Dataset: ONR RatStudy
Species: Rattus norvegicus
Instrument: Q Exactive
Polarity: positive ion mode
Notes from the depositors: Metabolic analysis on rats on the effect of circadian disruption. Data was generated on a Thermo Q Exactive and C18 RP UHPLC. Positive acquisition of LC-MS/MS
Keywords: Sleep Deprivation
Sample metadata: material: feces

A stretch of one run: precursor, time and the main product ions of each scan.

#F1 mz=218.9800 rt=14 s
msms = [
    (218.9839, 100),
    (200.9730, 17),
    (190.9888, 15),
    (84.9599, 8),
    (201.9742, 6),
    (191.9898, 4),
    (172.9781, 2),
    (162.9940, 2),
    (134.9989, 2),
    (182.9619, 1),
    (84.0809, 1),
    (190.9537, 1),
    (173.9798, 1),
    (116.9884, 1),
    (191.0587, 1),
    (102.9704, 1),
    (135.9999, 1)
]

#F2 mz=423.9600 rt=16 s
msms = [
    (112.8958, 100),
    (372.9442, 14),
    (122.9246, 11),
    (258.9638, 9),
    (373.9453, 8),
    (114.8933, 7),
    (232.9285, 7),
    (124.9226, 5),
    (287.9690, 5),
    (84.9600, 4),
    (240.9528, 4),
    (216.9508, 4),
    (250.9392, 4),
    (234.9612, 4),
    (401.9502, 3),
    (305.9803, 3)
]

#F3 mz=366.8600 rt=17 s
msms = [
    (122.9247, 100),
    (232.9284, 51),
    (84.9599, 31),
    (216.9512, 27),
    (112.8959, 22),
    (240.9102, 22),
    (250.9389, 21),
    (234.9614, 20),
    (214.9176, 15),
    (222.8996, 14),
    (204.9336, 13),
    (114.8932, 12),
    (271.9922, 11),
    (204.0186, 9),
    (290.0039, 8),
    (218.9493, 8),
    (246.0295, 8),
    (274.9930, 7),
    (114.1027, 6),
    (218.9841, 6),
    (298.0264, 6),
    (242.9075, 6)
]

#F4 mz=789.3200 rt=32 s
msms = [
    (138.0551, 100),
    (168.0657, 38),
    (276.1071, 19),
    (204.0867, 17),
    (126.0552, 9),
    (139.0584, 8),
    (186.0762, 8),
    (98.0601, 4),
    (96.0445, 3),
    (169.0689, 3)
]

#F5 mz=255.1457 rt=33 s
msms = [
    (196.0969, 100),
    (123.0917, 42),
    (140.0819, 38),
    (209.1287, 38),
    (70.0655, 32),
    (150.0915, 29),
    (81.0337, 28),
    (195.1130, 24),
    (236.1284, 23),
    (116.0707, 20),
    (60.0561, 19),
    (238.1190, 14),
    (218.1178, 13),
    (101.0599, 11),
    (156.0657, 11),
    (197.1004, 11),
    (138.0549, 11),
    (114.0551, 10),
    (98.0602, 9),
    (84.0809, 9),
    (114.1025, 8),
    (136.0758, 8)
]

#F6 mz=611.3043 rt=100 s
msms = [
    (421.2199, 100),
    (422.2216, 22),
    (213.0734, 12)
]

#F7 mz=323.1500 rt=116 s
msms = [
    (131.0526, 100),
    (193.1085, 68),
    (181.0973, 29),
    (83.0493, 13),
    (194.1119, 7),
    (74.9902, 7),
    (132.0561, 6),
    (86.0965, 5),
    (163.0866, 4),
    (122.0712, 4),
    (323.1521, 4),
    (70.0655, 4),
    (138.0915, 3)
]

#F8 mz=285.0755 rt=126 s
msms = [
    (183.0289, 100),
    (165.0184, 85),
    (285.0753, 25),
    (86.0966, 13),
    (184.0319, 9),
    (166.0217, 8),
    (100.0758, 6),
    (191.0341, 6),
    (195.1037, 5),
    (70.0654, 5),
    (121.0647, 4),
    (203.1031, 4),
    (141.0181, 4),
    (84.0812, 4),
    (72.0811, 4),
    (238.1915, 3),
    (193.0838, 3),
    (116.0706, 3)
]

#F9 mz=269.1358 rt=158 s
msms = [
    (269.1359, 100),
    (126.0915, 21),
    (251.1271, 20),
    (233.1177, 19),
    (145.1013, 13),
    (205.1228, 13),
    (187.1117, 12),
    (147.1173, 11),
    (252.1590, 11),
    (135.0810, 11),
    (83.0858, 10),
    (183.0289, 10),
    (191.1065, 10),
    (95.0855, 10),
    (81.0701, 10),
    (55.0548, 10),
    (209.1172, 10),
    (233.1534, 9),
    (224.1650, 9),
    (119.0856, 9),
    (159.1171, 9),
    (85.0649, 9)
]

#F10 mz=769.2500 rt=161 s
msms = [
    (180.1020, 100),
    (303.1696, 11),
    (181.1055, 11),
    (305.1858, 7)
]

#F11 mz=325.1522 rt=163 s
msms = [
    (160.0758, 100),
    (202.0838, 87),
    (146.0577, 19),
    (110.0714, 16),
    (156.0769, 11),
    (161.0795, 11),
    (203.0876, 10),
    (107.0490, 9),
    (289.1795, 5),
    (177.1030, 5),
    (93.0702, 4),
    (164.0704, 4),
    (81.0700, 4),
    (182.0810, 4),
    (307.1888, 4),
    (163.0385, 4),
    (95.0858, 4),
    (281.1627, 3),
    (280.2385, 3),
    (271.1686, 3),
    (107.0857, 3),
    (261.0421, 3)
]

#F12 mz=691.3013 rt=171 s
msms = [
    (180.1019, 100),
    (383.1272, 58),
    (384.1306, 11),
    (181.1056, 8),
    (305.1853, 5),
    (369.2245, 5),
    (122.0600, 3)
]

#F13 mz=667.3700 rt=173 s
msms = [
    (345.1789, 100),
    (327.1678, 38),
    (346.1821, 18),
    (190.0839, 12),
    (328.1713, 6),
    (178.0839, 5),
    (202.0838, 3)
]

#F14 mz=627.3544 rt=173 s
msms = [
    (180.1020, 100),
    (305.1855, 83),
    (166.0864, 37),
    (245.1648, 17),
    (306.1884, 14),
    (138.0914, 14),
    (181.1055, 10),
    (168.1019, 9),
    (502.2542, 6),
    (108.0809, 4),
    (86.0967, 4),
    (124.0755, 4),
    (95.0857, 3)
]

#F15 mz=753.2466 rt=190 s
msms = [
    (180.1019, 100),
    (299.1384, 60),
    (168.1020, 15),
    (300.1417, 11),
    (461.0680, 11),
    (293.1856, 10),
    (181.1054, 9),
    (305.1852, 7)
]

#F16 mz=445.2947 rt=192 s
msms = [
    (427.2852, 100),
    (409.2742, 69),
    (95.0855, 65),
    (81.0701, 54),
    (113.0960, 46),
    (93.0700, 41),
    (159.1170, 40),
    (145.1013, 39),
    (107.0856, 39),
    (109.1012, 37),
    (157.1012, 34),
    (119.0856, 33),
    (428.2878, 33),
    (251.1794, 31),
    (121.1013, 29),
    (133.1011, 28),
    (105.0699, 28),
    (171.1169, 28),
    (147.1167, 27),
    (381.2805, 25),
    (269.1893, 25),
    (69.0702, 24)
]

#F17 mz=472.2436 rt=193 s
msms = [
    (180.1019, 100),
    (347.1603, 30),
    (303.1696, 27),
    (181.1053, 10),
    (348.1638, 6),
    (168.0656, 6),
    (124.0757, 5),
    (304.1728, 5),
    (472.2440, 4)
]

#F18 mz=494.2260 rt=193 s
msms = [
    (202.0838, 100),
    (494.2260, 60),
    (203.0874, 10),
    (369.1420, 8),
    (147.0655, 8),
    (325.1520, 7),
    (313.1507, 4),
    (184.0735, 4),
    (146.0575, 4),
    (191.0552, 4)
]

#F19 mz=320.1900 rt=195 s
msms = [
    (320.1913, 100),
    (121.1012, 43),
    (95.0856, 42),
    (109.1012, 38),
    (81.0701, 36),
    (133.1012, 34),
    (301.2155, 33),
    (303.1122, 30),
    (159.1170, 30),
    (93.0700, 26),
    (107.0855, 25),
    (135.1167, 25),
    (215.1796, 25),
    (167.1067, 23),
    (119.0856, 23),
    (147.1167, 22),
    (303.1946, 21),
    (145.1013, 21),
    (83.0857, 20),
    (126.0913, 20),
    (105.0699, 20),
    (131.0855, 19)
]

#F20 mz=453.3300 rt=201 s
msms = [
    (95.0856, 100),
    (81.0701, 87),
    (107.0856, 83),
    (121.1012, 82),
    (109.1011, 76),
    (147.1169, 76),
    (145.1013, 76),
    (173.1324, 72),
    (180.1016, 67),
    (119.0855, 66),
    (159.1172, 66),
    (93.0701, 62),
    (133.1012, 62),
    (140.0706, 54),
    (171.1168, 54),
    (157.1014, 54),
    (105.0700, 50),
    (127.1118, 49),
    (99.0804, 48),
    (135.1168, 45),
    (123.1167, 44),
    (169.1009, 38)
]

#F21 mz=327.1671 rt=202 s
msms = [
    (327.1676, 100),
    (202.0837, 46),
    (253.1949, 8),
    (203.0878, 6),
    (147.0654, 4),
    (159.1169, 3),
    (309.2210, 2),
    (184.0732, 2),
    (107.0855, 2),
    (254.1992, 2),
    (146.0576, 2),
    (95.0855, 2),
    (173.1326, 2),
    (281.2268, 2),
    (81.0700, 2),
    (145.1012, 2),
    (119.0856, 1),
    (133.1012, 1),
    (147.1166, 1)
]

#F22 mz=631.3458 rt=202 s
msms = [
    (327.1678, 100),
    (328.1710, 18),
    (202.0839, 14),
    (180.1021, 4)
]

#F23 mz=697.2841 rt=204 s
msms = [
    (405.1094, 100),
    (228.0304, 30),
    (180.1020, 19),
    (134.0965, 19),
    (406.1121, 18),
    (393.1100, 17),
    (166.0864, 15),
    (329.1748, 13),
    (347.1856, 10),
    (201.0908, 10),
    (283.1698, 9),
    (375.0984, 8),
    (361.1183, 7),
    (327.1686, 6),
    (305.1850, 5),
    (269.1902, 5),
    (394.1131, 3)
]

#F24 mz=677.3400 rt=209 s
msms = [
    (137.0598, 100),
    (180.1020, 41),
    (329.1834, 38),
    (253.1435, 38),
    (126.0914, 34),
    (235.1331, 30),
    (324.1071, 12),
    (138.0632, 10),
    (83.0858, 7),
    (330.1869, 7),
    (254.1472, 7),
    (236.1361, 7),
    (182.1176, 7),
    (222.0762, 6),
    (217.1221, 5),
    (307.2017, 5),
    (55.0547, 5),
    (181.1053, 4),
    (370.1662, 4),
    (121.0653, 4),
    (371.1845, 4),
    (211.1446, 4)
]

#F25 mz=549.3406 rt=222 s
msms = [
    (300.1824, 100),
    (299.1750, 38),
    (549.3414, 30),
    (301.1859, 18),
    (425.2668, 11),
    (424.2595, 6),
    (107.0493, 3)
]

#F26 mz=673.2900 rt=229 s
msms = [
    (180.1020, 100),
    (381.1118, 69),
    (299.1385, 14),
    (382.1151, 12),
    (181.1055, 10),
    (305.1855, 9),
    (300.1437, 4)
]

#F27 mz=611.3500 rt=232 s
msms = [
    (168.1020, 100),
    (293.1855, 51),
    (150.0914, 35),
    (180.1019, 32),
    (275.1752, 18),
    (108.0808, 15),
    (294.1888, 9),
    (169.1055, 9),
    (319.1650, 7),
    (126.0914, 5),
    (303.1700, 5),
    (194.0815, 4),
    (233.1654, 3),
    (301.1539, 3),
    (276.1785, 3),
    (181.1055, 3)
]

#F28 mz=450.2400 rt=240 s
msms = [
    (450.2383, 100),
    (159.1171, 52),
    (109.1012, 50),
    (146.0578, 48),
    (81.0701, 43),
    (191.0554, 43),
    (107.0856, 42),
    (95.0856, 41),
    (121.1012, 40),
    (145.1012, 36),
    (133.1013, 35),
    (147.1170, 34),
    (119.0856, 33),
    (281.1619, 31),
    (397.3132, 27),
    (93.0699, 26),
    (350.2300, 26),
    (135.1169, 25),
    (395.2969, 23),
    (161.1326, 23),
    (413.3103, 22),
    (105.0699, 22)
]

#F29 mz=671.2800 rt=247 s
msms = [
    (301.1541, 100),
    (180.1020, 32),
    (383.1275, 26),
    (466.2342, 19),
    (302.1570, 15),
    (252.1221, 9),
    (299.1376, 9),
    (234.1126, 6),
    (253.1263, 5),
    (467.2382, 4),
    (168.1018, 4),
    (384.1298, 4),
    (210.1127, 4),
    (181.1060, 3)
]

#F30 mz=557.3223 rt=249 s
msms = [
    (168.1020, 100),
    (247.1329, 79),
    (293.1856, 68),
    (265.1432, 25),
    (180.1020, 15),
    (248.1363, 12),
    (294.1888, 12),
    (108.0808, 10),
    (169.1054, 9),
    (150.0914, 9),
    (275.1750, 8),
    (229.1225, 7),
    (219.1384, 4),
    (266.1470, 3),
    (126.0912, 3),
    (201.1269, 3)
]
